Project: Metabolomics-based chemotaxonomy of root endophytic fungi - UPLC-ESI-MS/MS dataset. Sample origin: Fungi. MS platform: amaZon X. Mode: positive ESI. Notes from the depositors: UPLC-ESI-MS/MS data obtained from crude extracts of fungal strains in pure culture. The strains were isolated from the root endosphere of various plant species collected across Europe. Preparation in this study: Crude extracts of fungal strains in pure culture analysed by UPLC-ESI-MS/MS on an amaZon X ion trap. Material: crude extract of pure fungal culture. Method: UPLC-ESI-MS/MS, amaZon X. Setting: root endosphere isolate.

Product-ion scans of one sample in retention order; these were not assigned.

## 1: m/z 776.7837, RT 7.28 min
strong (>30%): 758.431 759.399
medium (5-30%): 518.252 631.332 760.370
weak (<5%): 437.252 447.186 475.165 508.296 519.270 546.219 613.262 614.266 621.328 622.442 632.348 659.352 740.366 741.350 756.484 757.635 774.370

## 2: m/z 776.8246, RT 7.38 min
strong (>30%): 758.461 759.388
medium (5-30%): 518.274 631.333 760.393
weak (<5%): 437.289 447.327 500.274 508.328 509.424 519.307 546.250 613.319 621.379 632.303 659.338 660.338 740.448 756.494 757.497 774.424

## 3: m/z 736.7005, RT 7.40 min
strong (>30%): 506.233 619.253 718.411 719.417
medium (5-30%): 322.150 435.193 507.207 620.256
weak (<5%): 335.147 415.279 434.393 436.235 505.275 556.218 557.156 574.189 576.178 618.336 693.091 700.806 713.963 715.204 715.680 716.221 717.141 717.405 725.516 729.272

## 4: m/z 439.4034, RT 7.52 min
strong (>30%): 238.207 239.154 247.114 248.176 265.112 266.148 267.185 393.265
medium (5-30%): 155.105 193.108 207.061 211.107 213.099 223.183 225.145 233.081 234.136 235.209 249.167 251.037 264.106 268.064 289.178 317.090 336.112 357.116 367.134 378.289 394.148 402.210 403.255 404.267 420.203 421.225 422.317 423.207

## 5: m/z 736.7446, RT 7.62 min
strong (>30%): 506.244 619.238 718.420 719.379
medium (5-30%): 322.117 435.153 507.248 618.832 620.219
weak (<5%): 251.050 284.073 328.310 436.082 505.427 505.793 519.151 618.383 619.808 720.336

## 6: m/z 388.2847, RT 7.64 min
strong (>30%): 352.338 370.304
medium (5-30%): 314.286 353.316 368.343 371.260
weak (<5%): 296.281 315.241 326.332 327.304 334.372 335.364 369.308

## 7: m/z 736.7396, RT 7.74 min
strong (>30%): 506.234 619.273 718.425 719.368
medium (5-30%): 322.176 435.273 507.180 620.216 729.960
weak (<5%): 295.237 411.189 429.252 436.004 436.241 439.243 441.272 442.163 487.991 590.421 591.338 618.225 618.602 621.252 698.228 703.330 716.472 716.989 717.386 720.368 727.928

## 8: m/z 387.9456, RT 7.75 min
strong (>30%): 314.252 352.316 353.319 368.307 370.299
medium (5-30%): 315.245 326.333 334.335 350.349 369.331 371.265
weak (<5%): 275.253 282.153 296.210 310.349 335.381 340.387 342.261 351.344 368.894 379.209

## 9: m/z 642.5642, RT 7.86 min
strong (>30%): 574.265 575.233 624.306
medium (5-30%): 314.217 556.262 557.249 576.253 625.294
weak (<5%): 202.038 226.195 315.236 355.277 383.281 399.205 409.187 427.249 445.156 513.289 546.221 558.228 614.290 626.310

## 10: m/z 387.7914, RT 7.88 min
strong (>30%): 352.329 370.299
medium (5-30%): 272.186 284.207 334.371 342.305 353.333 368.317 371.332
weak (<5%): 254.241 266.226 273.305 282.317 283.245 296.253 314.293 335.375 343.350 350.306 351.719 369.353

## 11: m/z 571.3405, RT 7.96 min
strong (>30%): 555.965 556.963
medium (5-30%): 511.015 512.000 538.997 540.026 540.963 557.962
weak (<5%): 231.012 495.976 497.061 498.023 512.960 527.949 542.004

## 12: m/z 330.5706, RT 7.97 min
strong (>30%): 312.306
medium (5-30%): 294.313 295.368 313.304

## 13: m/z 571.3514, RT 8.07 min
strong (>30%): 555.969 556.953
medium (5-30%): 511.007 511.995 538.996 540.002 540.968 557.966
weak (<5%): 482.983 497.010 512.989 523.965 524.989 527.961 529.024 541.975 552.291 553.104 554.088

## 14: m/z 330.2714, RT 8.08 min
strong (>30%): 310.297 312.323
medium (5-30%): 275.289 294.304 311.296 313.302
weak (<5%): 109.151

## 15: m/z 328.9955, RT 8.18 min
strong (>30%): 310.307
medium (5-30%): 311.282 312.300
weak (<5%): 109.150 137.153 275.323 293.256

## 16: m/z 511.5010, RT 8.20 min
strong (>30%): 214.118 494.234
medium (5-30%): 200.056 215.084 232.090 400.260 492.255 493.239 495.233
weak (<5%): 185.058 201.095 218.072 262.132 284.056 294.241 332.095 340.188 341.115 365.172 366.960 369.145 384.087 399.916 401.301 427.181 441.227 465.178 466.267 479.171 480.361 483.170 483.748 490.058 493.717 496.240 504.244

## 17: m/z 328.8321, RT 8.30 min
strong (>30%): 310.293
medium (5-30%): 294.293 311.301 312.309
weak (<5%): 177.229 205.125 275.219 292.256 293.183 309.303

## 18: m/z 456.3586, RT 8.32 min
strong (>30%): 420.351 438.348
medium (5-30%): 364.222 365.267 382.302 383.262 394.312 402.365 410.328 421.354 436.369 437.298 439.347
weak (<5%): 146.084 154.041 252.147 265.190 281.229 283.224 347.227 366.308 376.296 384.351 385.409 392.341 393.323 395.166 395.397 403.214 411.396 412.335 418.429 419.298 422.333 440.100 440.413

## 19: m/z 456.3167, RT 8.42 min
strong (>30%): 420.324 438.340 439.311
medium (5-30%): 382.281 383.149 394.340 419.200 421.345 436.384 437.311 440.263
weak (<5%): 167.057 274.210 281.170 297.069 304.210 338.075 340.265 343.180 352.330 357.189 364.266 366.104 369.129 382.048 392.164 393.308 395.327 402.300 403.155 404.215 410.319 411.329 414.124 422.296 437.905

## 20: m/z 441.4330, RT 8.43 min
strong (>30%): 167.099 341.217 359.219 423.251
medium (5-30%): 168.111 342.210 360.194 424.223 437.172
weak (<5%): 153.090 169.173 181.123 185.136 195.202 209.156 223.133 235.190 247.165 249.115 255.194 273.134 275.137 285.172 308.021 315.119 316.200 327.191 361.207 375.059 381.240 383.285 421.263 422.320 425.220 438.142 439.195

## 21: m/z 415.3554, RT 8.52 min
strong (>30%): 119.159 295.077
medium (5-30%): 120.115 127.034 133.089 151.133 247.047 258.985 277.075 279.108 397.164 398.141
weak (<5%): 115.025 117.108 118.021 145.009 167.103 186.987 211.179 217.098 228.889 248.050 251.122 252.024 260.053 276.210 278.049 281.274 296.129 357.303 368.366 380.399 396.325 398.392 399.253

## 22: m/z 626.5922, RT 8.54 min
strong (>30%): 425.243 540.260 608.308 609.269
medium (5-30%): 314.218 407.225 426.293 435.304 436.325 461.275 479.291 480.321 497.236 541.230 558.234 564.324 565.320 590.311 610.304
weak (<5%): 200.096 225.107 226.138 254.139 271.106 313.158 315.258 408.215 451.297 498.302 556.236 557.206 559.229 566.299 570.295 591.383 607.340

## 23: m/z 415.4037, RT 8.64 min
strong (>30%): 119.092
medium (5-30%): 127.052 133.140 246.967 277.060 279.067 295.084 396.267 397.167 398.316
weak (<5%): 115.084 120.147 145.055 151.087 168.102 169.066 228.750 251.088 254.966 259.042 277.965 294.811 296.031 297.178 299.178 312.200 349.157 350.025 353.241 356.929 368.263 369.120 371.085 379.303 390.303 397.806

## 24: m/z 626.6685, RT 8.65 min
strong (>30%): 425.247 540.223 608.285 609.312
medium (5-30%): 314.184 352.310 370.310 426.221 435.216 479.233 480.243 497.280 536.373 541.246 542.306 554.398 558.183 564.345 565.314 590.289 592.488 607.254 610.405
weak (<5%): 254.098 271.111 315.206 334.259 407.251 451.286 452.300 461.287 539.277 559.321 563.318 566.456 591.218

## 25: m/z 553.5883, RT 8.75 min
strong (>30%): 318.236 536.239
medium (5-30%): 200.090 201.048 218.113 319.231 354.263 465.201 518.238 535.329 537.233
weak (<5%): 171.104 184.054 202.062 219.101 265.231 271.111 272.068 289.207 290.144 320.212 326.172 336.231 337.287 355.119 372.169 407.247 408.111 425.253 437.255 442.257 466.237 519.162 534.279 538.093

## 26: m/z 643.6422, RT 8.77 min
strong (>30%): 218.088 497.315 624.321 625.274 626.264 627.253
medium (5-30%): 200.101 201.068 232.192 269.175 300.105 301.091 339.219 357.238 398.246 408.213 410.315 412.271 426.295 427.253 428.304 437.182 439.174 454.258 499.274 517.144 519.131 527.332 535.157 574.261 575.274 599.276 607.265 608.247 609.360 628.296

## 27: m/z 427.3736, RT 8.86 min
strong (>30%): 196.138 214.121 245.178 314.150
medium (5-30%): 173.122 174.181 186.139 197.125 215.123 232.091 246.160 315.147
weak (<5%): 132.120 147.102 175.201 243.123 243.304 244.197 298.083 324.386 327.148 328.155 378.215 391.201 399.229 408.239 409.172 410.293

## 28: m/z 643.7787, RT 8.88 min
strong (>30%): 218.084 497.354 625.277 626.264 627.315
medium (5-30%): 201.093 283.252 287.116 301.265 302.147 339.286 357.250 375.306 398.225 409.211 426.227 427.200 428.286 437.133 479.205 498.270 499.269 517.191 518.105 519.230 544.144 556.213 558.165 574.199 575.213 607.283 608.336 609.193 610.305 624.285 628.199

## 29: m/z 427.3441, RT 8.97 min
strong (>30%): 196.129 214.150 245.198 314.140
medium (5-30%): 173.105 174.145 186.161 197.219 215.143 231.154 232.182 246.193 315.157 324.273 365.303 368.282 391.259 392.301 407.350 408.310 409.288 410.333
weak (<5%): 147.075 159.055 183.087 187.133 293.194 300.133 310.320 327.187 356.202 380.321 383.295 389.235 390.274 403.966

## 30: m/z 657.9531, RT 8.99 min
strong (>30%): 232.111 511.316 639.341 640.308 641.303
medium (5-30%): 214.128 215.085 283.145 301.199 357.196 391.464 398.179 400.295 408.200 410.220 421.116 426.268 427.227 428.315 451.218 494.319 504.174 512.345 513.316 531.223 533.219 570.369 611.304 613.322 622.318 623.294 624.212 642.238 642.440
weak (<5%): 514.173 529.220

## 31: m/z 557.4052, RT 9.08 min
strong (>30%): 525.043 526.021 539.012
medium (5-30%): 513.068 527.045 540.012 541.029
weak (<5%): 214.068 345.164 511.057 512.031 514.072 524.095 528.068 528.994

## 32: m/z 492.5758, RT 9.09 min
strong (>30%): 456.296 474.274 475.295
medium (5-30%): 276.081 457.255 476.326
weak (<5%): 258.105 294.103 429.741 438.156 473.178 475.994

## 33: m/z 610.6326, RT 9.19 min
strong (>30%): 592.276 593.281
medium (5-30%): 314.229 395.214 407.241 413.263 425.267 463.296 481.306 524.290 542.293 594.265
weak (<5%): 198.121 256.119 297.203 311.138 315.221 321.153 367.175 368.241 396.254 408.291 414.237 419.308 426.261 435.307 453.282 464.314 465.163 482.281 525.213 543.296 548.346 564.355 574.318 582.295

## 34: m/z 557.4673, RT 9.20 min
strong (>30%): 525.018 539.055 540.071
medium (5-30%): 214.122 287.040 345.148 512.227 513.103 526.037 527.058 541.147
weak (<5%): 186.201 191.234 215.160 313.113 314.187 326.876 329.147 330.108 344.334 346.099 367.242 381.272 401.094 401.290 409.146 414.178 425.249 427.179 429.262 458.053 498.091 515.116 528.975 538.300 541.928

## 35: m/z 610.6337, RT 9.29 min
strong (>30%): 592.292 593.285
medium (5-30%): 314.246 407.221 425.243 481.275 524.269 542.240 594.285
weak (<5%): 256.135 297.167 315.168 321.139 329.121 367.249 371.287 389.265 395.147 408.271 413.185 414.365 426.185 431.259 435.194 453.278 463.273 464.197 482.332 525.247 540.213 541.325 543.216 548.388 549.523 564.368 574.367

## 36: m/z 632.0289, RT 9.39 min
strong (>30%): 519.239 520.220
medium (5-30%): 501.202 521.240
weak (<5%): 205.099 337.132 457.806 473.329 502.177 503.305 522.215 523.237 588.206 623.764

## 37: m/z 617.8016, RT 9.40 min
strong (>30%): 232.085 261.223 388.244 599.261 600.274 601.362 602.310
medium (5-30%): 214.114 215.124 262.197 299.302 317.233 318.348 335.212 342.175 358.235 360.244 377.202 386.234 387.281 445.219 451.157 453.222 454.188 471.278 473.275 582.305
weak (<5%): 197.984 221.081 271.236 283.997 336.261 385.398 469.223 583.299 584.195

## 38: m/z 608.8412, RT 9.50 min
strong (>30%): 522.215 592.271 607.215
medium (5-30%): 308.163 312.191 314.184 407.262 422.205 423.234 425.262 493.177 494.165 521.233 523.282 524.228 540.226 542.248 590.299 591.273
weak (<5%): 309.052 321.167 336.122 337.115 393.235 394.184 395.206 413.208 421.166 461.160 463.230 479.247 480.170 481.329 495.180 541.282 548.303

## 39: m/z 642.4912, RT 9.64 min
strong (>30%): 624.232
medium (5-30%): 214.157 529.208 542.304 543.276 625.239
weak (<5%): 186.034 196.105 375.256 411.162 429.171 430.234 530.121 544.310 584.246 597.287 598.272 599.244 617.554 626.157

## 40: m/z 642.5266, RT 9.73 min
strong (>30%): 624.272 625.266
medium (5-30%): 214.169 429.225 529.259 542.314 543.263 584.289 598.243
weak (<5%): 196.121 197.098 216.156 228.128 398.994 411.240 430.166 442.243 461.113 467.270 469.178 511.286 513.337 515.275 530.267 556.272 570.088 570.267 571.227 583.853 585.292 596.272 597.275 599.274 619.054 623.298 626.239
